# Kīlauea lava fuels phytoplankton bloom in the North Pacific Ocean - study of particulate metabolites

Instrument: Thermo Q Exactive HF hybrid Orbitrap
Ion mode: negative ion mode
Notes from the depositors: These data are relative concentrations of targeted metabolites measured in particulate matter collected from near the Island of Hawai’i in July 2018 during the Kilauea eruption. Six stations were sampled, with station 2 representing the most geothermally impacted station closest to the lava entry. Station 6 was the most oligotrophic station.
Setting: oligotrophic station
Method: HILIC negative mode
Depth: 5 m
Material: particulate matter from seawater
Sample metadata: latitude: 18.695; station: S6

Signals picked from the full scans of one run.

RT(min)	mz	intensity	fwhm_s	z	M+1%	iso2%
2.81	167.0570	2.9e5	509	-	-	-
2.81	227.7676	1.4e5	71	-	-	-
2.81	146.9650	8.4e4	10	-	-	-
2.81	222.9697	5.9e4	8	-	-	-
2.83	313.9314	8.8e4	13	-	-	-
2.85	61.9980	1.1e5	12	-	-	-
2.85	148.1124	7.9e4	22	-	-	-
2.85	140.9647	5.8e4	11	-	-	-
2.86	562.8747	1.1e5	51	-	-	-
2.86	283.6294	9.4e4	28	-	-	-
2.86	211.2821	8.7e4	31	-	-	-
2.88	428.8372	1.2e5	20	-	-	-
2.88	174.9541	9.5e4	39	-	-	-
2.89	61.0169	1.2e5	15	-	-	-
2.89	60.9668	1.2e5	17	-	-	-
2.89	60.9781	1.1e5	14	-	-	-
2.89	60.9731	1.1e5	13	-	-	-
2.89	143.0705	7.9e4	16	-	-	-
2.91	91.0291	1.2e5	6	-	-	-
2.91	125.8990	8.9e4	69	-	-	-
2.92	214.0797	3.0e5	60	-	-	-
2.92	265.1485	9.8e4	10	-	-	-
2.94	60.9567	2.2e5	27	-	-	-
2.94	186.1132	1.2e5	26	-	-	-
2.94	115.0026	6.8e4	6	-	-	-
2.95	60.9794	9.7e4	10	-	-	-
2.97	126.9863	1.3e5	11	-	-	-
2.97	250.1451	8.4e4	18	-	-	-
2.97	156.9432	6.1e4	7	-	-	-
2.99	60.9758	1.4e5	19	-	-	-
3.00	98.9547	9.5e4	9	-	-	-
3.02	560.8765	2.0e5	32	-	-	-
3.02	283.6295	8.7e4	61	-	-	-
3.02	203.8685	7.1e4	6	-	-	-
3.03	61.0272	2.0e5	14	-	-	-
3.03	140.9646	6.8e4	15	-	-	-
3.05	256.0862	8.9e4	26	-	-	-
3.05	137.0266	6.5e4	22	-	-	-
3.05	129.0911	6.0e4	32	-	-	-
3.06	121.0285	3.0e5	46	-	-	-
3.06	79.9562	9.5e4	82	-	-	-
3.06	112.9982	8.9e4	34	-	-	-
3.08	60.9571	1.6e5	18	-	-	-
3.09	60.8694	2.7e5	8	-	-	-
3.09	115.0026	8.4e4	27	-	-	-
3.09	281.2488	8.1e4	6	-	-	-
3.09	167.0534	6.0e4	5	-	-	-
3.11	60.9755	1.3e5	15	-	-	-
3.11	75.9934	1.2e5	16	-	-	-
3.11	206.0465	9.0e4	21	-	-	-
3.11	129.0547	7.3e4	26	-	-	-
3.13	212.9375	8.5e4	7	-	-	-
3.13	87.0076	8.1e4	22	-	-	-
3.13	98.0236	6.3e4	6	-	-	-
3.14	209.0453	1.6e5	19	-	-	-
3.14	155.9462	1.0e5	24	-	-	-
3.16	140.0095	1.7e5	24	-	-	-
3.16	152.0346	8.0e4	14	-	-	-
3.16	238.1088	7.5e4	15	-	-	-
3.16	117.0184	6.7e4	18	-	-	-
3.17	109.0397	1.5e5	11	-	-	-
3.17	132.0557	1.2e5	6	-	-	-
3.17	120.0557	7.2e4	8	-	-	-
3.19	107.0352	2.3e5	7	-	-	-
3.19	61.0104	1.7e5	15	-	-	-
3.19	91.0290	7.3e4	13	-	-	-
3.19	211.2824	6.1e4	18	-	-	-
3.19	273.8834	5.3e4	8	-	-	-
3.20	135.9442	3.4e5	30	-	-	-
3.20	182.0123	1.9e5	21	-	-	-
3.20	60.9795	1.0e5	18	-	-	-
3.20	292.8921	8.8e4	8	-	-	-
3.22	61.1142	2.6e5	7	-	-	-
3.22	60.9735	1.2e5	65	-	-	-
3.22	63.9913	8.1e4	6	-	-	-
3.24	61.0075	1.0e5	55	-	-	-
3.27	61.9980	1.2e5	40	-	-	-
3.27	84.0079	1.0e5	37	-	-	-
3.27	121.9818	8.3e4	5	-	-	-
3.27	117.0546	6.0e4	15	-	-	-
3.27	206.1629	5.4e4	7	-	-	-
3.28	60.9746	1.1e5	52	-	-	-
3.28	164.0346	7.9e4	6	-	-	-
3.28	159.1019	6.2e4	8	-	-	-
3.28	101.0233	5.9e4	5	-	-	-
3.30	61.0270	2.0e5	28	-	-	-
3.30	227.7661	1.3e5	15	-	-	-
3.39	280.2649	1.2e5	42	-	-	-
3.39	76.9902	9.0e4	23	-	-	-
3.39	156.9958	8.4e4	17	-	-	-
3.41	126.9041	2.6e5	12	-	-	-
3.41	256.0861	9.0e4	18	-	-	-
3.42	61.0166	1.4e5	9	-	-	-
3.42	61.0083	1.1e5	51	-	-	-
3.42	273.0765	8.9e4	8	-	-	-
3.44	154.9923	6.4e4	13	-	-	-
3.46	60.9475	2.0e5	17	-	-	-
3.46	60.9670	1.6e5	10	-	-	-
3.46	61.0358	1.5e5	6	-	-	-
3.46	227.7618	1.0e5	12	-	-	-
3.47	98.0236	7.6e4	32	-	-	-
3.49	61.0273	2.2e5	8	-	-	-
3.49	132.9834	8.3e4	18	-	-	-
3.49	201.1242	8.3e4	10	-	-	-
3.49	174.9541	7.4e4	26	-	-	-
3.49	313.9315	7.4e4	22	-	-	-
3.50	123.9011	1.1e5	26	-	-	-
3.50	72.9919	9.5e4	19	-	-	-
3.50	117.0910	5.7e4	12	-	-	-
3.53	411.0903	6.8e4	11	-	-	-
3.53	206.0466	5.5e4	5	-	-	-
3.55	133.9908	1.0e5	11	-	-	-
3.55	112.9982	8.4e4	8	-	-	-
3.56	311.1692	9.0e4	11	-	-	-
3.56	87.0076	8.6e4	8	-	-	-
3.58	60.9760	1.3e5	9	-	-	-
3.58	156.9957	9.3e4	14	-	-	-
3.58	117.0182	7.6e4	10	-	-	-
3.60	61.0270	1.7e5	12	-	-	-
3.60	222.9697	7.1e4	5	-	-	-
3.61	174.9541	5.8e4	5	-	-	-
3.63	61.0360	1.3e5	19	-	-	-
3.63	60.9787	9.0e4	21	-	-	-
3.64	239.1131	6.6e4	38	-	-	-
3.64	157.0117	6.0e4	7	-	-	-
3.67	154.0866	1.4e5	61	-	-	-
3.67	61.0040	1.1e5	10	-	-	-
3.67	148.1124	6.0e4	6	-	-	-
3.71	141.0740	1.7e5	9	-	-	-
3.72	111.0189	2.2e5	21	-	-	-
3.72	137.0347	1.9e5	31	-	-	-
3.72	85.9984	8.2e4	14	-	-	-
3.74	75.9934	6.8e4	9	-	-	-
3.75	155.9462	9.8e4	42	-	-	-
3.75	187.1083	9.5e4	10	-	-	-
3.78	93.0447	1.3e5	22	-	-	-
3.80	61.0017	3.3e5	9	-	-	-
3.81	61.0271	2.1e5	11	-	-	-
3.81	221.0818	1.7e5	4	-	-	-
3.81	61.0098	1.2e5	12	-	-	-
3.83	281.2490	7.8e4	36	-	-	-
3.83	325.1848	7.1e4	56	-	-	-
3.83	239.1070	5.5e4	9	-	-	-
3.85	249.0983	1.2e5	93	-	-	-
3.85	116.9334	1.0e5	7	-	-	-
3.85	132.9834	7.4e4	27	-	-	-
3.85	194.9397	6.1e4	5	-	-	-
3.86	277.0105	9.4e4	8	-	-	-
3.86	87.0076	9.0e4	29	-	-	-
3.86	212.8720	7.8e4	15	-	-	-
3.86	212.9375	7.4e4	22	-	-	-
3.88	60.9749	1.1e5	32	-	-	-
3.88	115.0026	8.0e4	20	-	-	-
3.88	63.9996	7.7e4	4	-	-	-
3.88	366.0359	7.4e4	7	-	-	-
3.88	117.0910	7.0e4	13	-	-	-
3.89	98.0236	9.0e4	13	-	-	-
3.92	109.0397	1.8e5	8	-	-	-
3.92	186.1131	1.8e5	25	-	-	-
3.92	107.0352	1.5e5	9	-	-	-
3.92	91.0291	9.5e4	8	-	-	-
3.94	61.0100	1.2e5	8	-	-	-
3.94	72.9919	8.6e4	14	-	-	-
3.94	122.0238	7.0e4	5	-	-	-
3.97	377.1428	1.0e5	86	-	-	-
3.99	164.0347	9.1e4	19	-	-	-
4.00	214.0798	2.7e5	179	-	-	-
4.00	61.0270	2.0e5	37	-	-	-
4.02	61.9980	1.1e5	15	-	-	-
4.02	273.0765	6.9e4	25	-	-	-
4.03	277.0103	9.4e4	8	-	-	-
4.03	115.0026	5.2e4	7	-	-	-
4.05	61.1145	3.4e5	5	-	-	-
4.05	60.9573	1.2e5	7	-	-	-
4.05	60.9772	1.1e5	20	-	-	-
4.08	140.9647	6.6e4	13	-	-	-
4.10	292.8919	8.7e4	18	-	-	-
4.10	311.1692	6.9e4	23	-	-	-
4.11	238.1087	6.9e4	8	-	-	-
4.11	117.0183	6.0e4	19	-	-	-
4.13	115.0390	1.3e5	53	-	-	-
4.13	60.9731	1.1e5	12	-	-	-
4.13	211.2821	6.7e4	25	-	-	-
4.16	76.9902	9.1e4	47	-	-	-
4.17	156.9958	1.2e5	14	-	-	-
4.19	212.8721	7.1e4	18	-	-	-
4.19	129.0547	5.1e4	9	-	-	-
4.24	98.0236	6.7e4	9	-	-	-
4.24	132.9834	6.0e4	8	-	-	-
4.25	283.6296	8.1e4	14	-	-	-
4.27	214.0812	2.6e5	22	-	-	-
4.27	129.0911	6.6e4	21	-	-	-
4.27	273.0764	5.3e4	6	-	-	-
4.28	60.8718	7.6e4	9	-	-	-
4.30	61.0083	1.3e5	27	-	-	-
4.30	115.0026	7.1e4	11	-	-	-
4.32	60.9744	1.2e5	83	-	-	-
4.32	72.9919	1.1e5	34	-	-	-
4.33	60.9578	1.4e5	7	-	-	-
4.33	366.0356	1.1e5	28	-	-	-
4.33	310.9025	5.9e4	6	-	-	-
4.36	61.0363	1.3e5	16	-	-	-
4.36	185.0120	8.1e4	17	-	-	-
4.36	156.9433	5.6e4	15	-	-	-
4.38	227.7594	1.2e5	9	-	-	-
4.38	222.9697	7.3e4	30	-	-	-
4.39	89.0232	1.0e5	33	-	-	-
4.41	199.1699	1.1e5	66	-	-	-
4.42	87.0076	1.1e5	31	-	-	-
4.42	325.1848	8.3e4	26	-	-	-
4.42	239.1069	5.5e4	5	-	-	-
4.44	164.0345	9.5e4	8	-	-	-
4.44	239.1130	6.5e4	18	-	-	-
4.46	473.2834	1.1e5	68	-	-	-
4.46	140.0095	1.1e5	22	-	-	-
4.46	152.0346	6.4e4	14	-	-	-
4.47	79.9562	9.0e4	41	-	-	-
4.47	194.9396	6.6e4	7	-	-	-
4.49	60.9790	1.0e5	9	-	-	-
4.49	348.8702	8.8e4	25	-	-	-
4.49	196.9031	8.3e4	6	-	-	-
4.49	215.0921	6.5e4	9	-	-	-
4.50	135.9442	3.1e5	77	-	-	-
4.50	123.9011	2.7e5	31	-	-	-
4.50	125.8990	1.5e5	21	-	-	-
4.50	205.8670	1.4e5	19	-	-	-
4.50	203.8687	1.4e5	25	-	-	-
4.50	61.0101	1.1e5	20	-	-	-
4.52	60.9571	1.6e5	18	-	-	-
4.52	281.2490	7.5e4	14	-	-	-
4.53	61.0161	1.5e5	14	-	-	-
4.53	129.0912	7.3e4	9	-	-	-
4.55	61.0359	1.6e5	13	-	-	-
4.55	109.0397	1.4e5	15	-	-	-
4.55	411.0904	8.2e4	28	-	-	-
4.55	84.0079	6.7e4	5	-	-	-
4.56	139.0315	3.1e5	21	-	-	-
4.56	60.9730	1.4e5	67	-	-	-
4.58	426.8391	1.6e5	32	-	-	-
4.58	61.0104	9.3e4	15	-	-	-
4.58	194.9396	8.4e4	7	-	-	-
4.58	123.0554	5.9e4	5	-	-	-
4.60	156.9433	6.5e4	12	-	-	-
4.61	346.8723	1.1e5	18	-	-	-
4.63	61.0271	2.2e5	44	-	-	-
4.63	75.9934	9.3e4	8	-	-	-
4.63	164.0346	8.9e4	13	-	-	-
4.63	106.9798	7.5e4	12	-	-	-
4.64	428.8375	1.6e5	30	-	-	-
4.66	560.8765	2.9e5	32	-	-	-
4.66	562.8746	2.0e5	34	-	-	-
4.66	235.1214	1.5e5	32	-	-	-
4.66	124.9904	9.3e4	20	-	-	-
4.66	210.9315	7.0e4	9	-	-	-
4.66	212.8346	6.6e4	10	-	-	-
4.66	116.9489	5.9e4	7	-	-	-
4.67	79.9562	7.8e4	10	-	-	-
4.67	311.1693	7.5e4	28	-	-	-
4.69	256.2365	2.8e5	147	-	-	-
4.69	61.0170	2.1e5	5	-	-	-
4.69	60.9667	1.4e5	20	-	-	-
4.69	239.1131	5.7e4	10	-	-	-
4.70	60.8695	3.4e5	5	-	-	-
4.70	338.9102	9.7e4	24	-	-	-
4.70	148.1124	6.0e4	15	-	-	-
4.72	265.1482	1.3e5	26	-	-	-
4.72	60.9794	7.9e4	5	-	-	-
4.73	227.7631	1.3e5	53	-	-	-
4.73	196.9030	7.1e4	21	-	-	-
4.75	61.9980	1.1e5	37	-	-	-
4.75	366.0355	8.9e4	26	-	-	-
4.75	72.9919	8.8e4	10	-	-	-
4.77	174.9541	1.1e5	35	-	-	-
4.77	105.9349	9.8e4	29	-	-	-
4.77	98.0237	8.4e4	16	-	-	-
4.80	173.9569	1.4e5	25	-	-	-
4.80	194.0757	1.4e5	43	-	-	-
4.81	256.0862	9.5e4	87	-	-	-
4.81	313.9314	8.8e4	40	-	-	-
4.81	357.0623	8.2e4	16	-	-	-
4.81	206.1629	6.5e4	8	-	-	-
4.81	115.0027	5.9e4	6	-	-	-
4.83	63.9913	9.5e4	7	-	-	-
4.83	75.9934	8.5e4	12	-	-	-
4.84	214.0813	2.3e5	27	-	-	-
4.86	84.0079	9.9e4	14	-	-	-
4.86	61.0075	9.9e4	36	-	-	-
4.86	250.1452	6.6e4	7	-	-	-
4.86	116.9489	5.3e4	6	-	-	-
4.87	60.9787	1.0e5	23	-	-	-
4.89	208.9343	1.2e5	52	-	-	-
4.89	155.9462	1.0e5	55	-	-	-
4.89	377.1427	8.9e4	62	-	-	-
4.89	194.9396	8.1e4	24	-	-	-
4.91	232.9247	1.5e5	32	-	-	-
4.91	61.0099	1.1e5	7	-	-	-
4.91	112.9982	6.1e4	14	-	-	-
4.92	292.8920	1.1e5	36	-	-	-
4.92	310.9025	9.0e4	20	-	-	-
4.95	185.0031	7.5e4	7	-	-	-
4.98	107.0352	3.3e5	4	-	-	-
4.98	206.1630	4.8e4	7	-	-	-
5.00	61.0359	1.7e5	55	-	-	-
5.00	85.9984	9.1e4	22	-	-	-
5.00	137.0266	8.6e4	33	-	-	-
5.00	325.1847	7.7e4	7	-	-	-
5.01	132.9834	6.5e4	12	-	-	-
5.01	117.0911	4.9e4	7	-	-	-
5.03	378.8481	1.2e5	9	-	-	-
5.03	445.6427	9.0e4	8	-	-	-
5.05	61.0075	1.2e5	16	-	-	-
5.05	360.7154	7.5e4	6	-	-	-
5.06	438.8082	2.4e5	10	-	-	-
5.06	217.8358	1.9e5	13	-	-	-
5.06	188.9050	1.7e5	8	-	-	-
5.06	117.0183	5.3e4	8	-	-	-
5.08	284.2680	3.2e5	244	-	-	-
5.08	300.8708	2.2e5	10	-	-	-
5.08	304.7709	5.4e4	6	-	-	-
5.09	226.8302	2.5e5	8	-	-	-
5.09	443.6443	2.4e5	8	-	-	-
5.09	84.0079	6.6e4	8	-	-	-
5.11	440.8065	1.0e5	9	-	-	-
5.11	61.0114	9.0e4	6	-	-	-
5.11	281.2488	6.2e4	5	-	-	-
5.12	61.0271	1.9e5	10	-	-	-
5.14	224.8034	1.4e5	10	-	-	-
5.16	213.0738	2.7e5	10	-	-	-
5.16	63.9914	1.7e5	19	-	-	-
5.16	60.9573	1.3e5	11	-	-	-
5.16	61.9980	1.0e5	12	-	-	-
5.16	98.0236	6.8e4	15	-	-	-
5.16	115.0026	5.7e4	10	-	-	-
5.17	273.0767	1.9e5	14	-	-	-
5.17	61.0169	1.4e5	24	-	-	-
5.19	61.0093	1.3e5	59	-	-	-
5.20	146.9651	3.5e5	12	-	-	-
5.20	62.9842	8.5e4	6	-	-	-
5.22	211.2823	4.8e4	10	-	-	-
5.23	161.9130	8.5e4	10	-	-	-
5.23	426.8391	8.0e4	13	-	-	-
5.25	313.9314	1.9e5	15	-	-	-
5.25	61.0061	1.3e5	16	-	-	-
5.25	60.9667	1.2e5	11	-	-	-
5.27	87.0076	8.6e4	8	-	-	-
5.27	75.9934	8.2e4	21	-	-	-
5.28	235.9537	3.2e5	23	-	-	-
5.33	61.1145	2.9e5	7	-	-	-
5.34	109.0397	1.3e5	5	-	-	-
5.34	338.9101	7.0e4	6	-	-	-
5.36	152.0346	6.5e4	23	-	-	-
5.36	105.9349	5.5e4	7	-	-	-
5.37	238.1087	9.1e4	9	-	-	-
5.39	60.9475	1.9e5	4	-	-	-
5.39	60.9758	1.2e5	79	-	-	-
5.39	212.9375	8.9e4	118	-	-	-
5.40	60.8695	3.0e5	7	-	-	-
5.40	206.1630	6.5e4	7	-	-	-
5.40	348.8700	5.9e4	9	-	-	-
5.42	73.0283	2.4e5	50	-	-	-
5.42	134.0463	1.2e5	16	-	-	-
5.42	250.1451	7.9e4	18	-	-	-
5.44	61.0267	2.1e5	6	-	-	-
5.44	61.0094	1.2e5	21	-	-	-
5.44	126.9041	7.7e4	12	-	-	-
5.45	152.0379	1.4e5	16	-	-	-
5.45	265.1483	9.2e4	70	-	-	-
5.50	60.9475	1.9e5	24	-	-	-
5.51	82.9530	1.1e5	66	-	-	-
5.53	61.9980	9.2e4	17	-	-	-
5.53	117.0396	6.1e4	5	-	-	-
5.54	390.1760	1.3e5	33	-	-	-
5.54	311.1692	9.9e4	55	-	-	-
5.54	227.7610	9.9e4	10	-	-	-
5.54	239.1131	6.1e4	11	-	-	-
5.56	281.2489	8.8e4	24	-	-	-
5.58	60.9668	1.1e5	5	-	-	-
5.58	61.0096	1.0e5	7	-	-	-
5.58	137.0265	7.8e4	30	-	-	-
5.58	85.9984	6.7e4	7	-	-	-
5.59	178.0805	2.1e5	24	-	-	-
5.59	426.8391	9.6e4	8	-	-	-
5.59	136.1030	6.4e4	7	-	-	-
5.61	135.0967	2.8e5	29	-	-	-
5.61	214.0812	2.4e5	20	-	-	-
5.61	180.0898	2.1e5	20	-	-	-
5.61	115.0390	9.0e4	49	-	-	-
5.62	75.9934	8.7e4	18	-	-	-
5.62	115.0026	6.3e4	11	-	-	-
5.64	105.9349	5.9e4	10	-	-	-
5.65	124.9904	7.2e4	25	-	-	-
5.67	111.0189	3.4e5	27	-	-	-
5.67	61.0108	1.5e5	4	-	-	-
5.67	194.9395	1.0e5	11	-	-	-
5.68	279.0393	9.2e4	20	-	-	-
5.70	220.9979	1.3e5	27	-	-	-
5.71	61.0083	1.0e5	10	-	-	-
5.71	243.0623	9.2e4	18	-	-	-
5.71	61.9980	9.1e4	23	-	-	-
5.71	426.8392	8.6e4	20	-	-	-
